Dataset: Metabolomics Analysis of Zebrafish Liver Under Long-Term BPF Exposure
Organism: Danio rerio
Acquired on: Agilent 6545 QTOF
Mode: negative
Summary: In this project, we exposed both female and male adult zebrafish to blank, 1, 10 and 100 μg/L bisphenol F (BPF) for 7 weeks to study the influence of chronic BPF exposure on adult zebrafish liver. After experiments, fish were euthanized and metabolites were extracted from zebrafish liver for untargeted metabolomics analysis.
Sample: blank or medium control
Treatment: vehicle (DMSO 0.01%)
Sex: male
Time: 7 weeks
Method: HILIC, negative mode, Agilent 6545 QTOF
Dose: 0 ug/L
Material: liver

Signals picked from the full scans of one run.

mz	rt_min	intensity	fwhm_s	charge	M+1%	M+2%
747.5	0.93	1.3e3	13	-	-	-
773.5	0.93	1.1e3	5	1	44	-
441.2	0.93	1.0e3	7	-	-	-
777.6	0.93	6.8e2	11	-	-	-
483.3	0.93	5.5e2	5	-	-	-
775.5	0.93	5.5e2	6	-	-	-
793.5	0.93	5.0e2	15	-	-	-
465.3	0.93	4.9e2	5	-	-	-
771.6	0.93	4.6e2	6	-	-	-
328.2	0.94	2.1e4	3	-	-	-
311.2	0.94	1.2e4	7	1	16	4
325.2	0.94	9.9e3	6	1	18	5
265.1	0.94	6.2e3	7	1	13	-
297.2	0.94	3.6e3	6	1	18	-
793.6	0.94	1.1e3	6	-	-	-
315.1	0.94	9.8e2	6	-	-	-
277.2	0.94	6.1e2	4	-	-	-
590.4	0.94	5.4e2	5	-	-	-
605.4	0.96	8.6e3	5	1	32	7
362.2	0.96	6.4e3	6	1	20	-
321.2	0.96	4.6e3	7	1	18	-
434.2	0.96	1.9e3	7	1	29	-
370.0	0.96	1.4e3	7	-	-	-
719.5	0.96	1.3e3	5	1	38	-
388.2	0.96	1.2e3	5	-	-	-
386.2	0.96	1.1e3	7	-	-	-
524.3	0.96	1.1e3	7	-	-	-
408.2	0.96	8.9e2	6	-	-	-
115.1	0.96	6.5e2	34	-	-	-
390.3	0.96	6.4e2	6	-	-	-
591.4	0.96	6.1e2	6	-	-	-
301.6	0.96	5.4e2	5	-	-	-
360.2	0.96	5.2e2	16	-	-	-
355.3	0.96	4.6e2	5	-	-	-
327.2	0.98	3.1e5	5	1	17	7
283.3	0.98	9.2e4	5	1	9	1
834.5	0.98	1.0e4	6	1	42	19
309.3	0.98	6.3e3	6	1	19	15
253.2	0.98	5.2e3	3	-	-	-
229.1	0.98	4.3e3	6	-	-	-
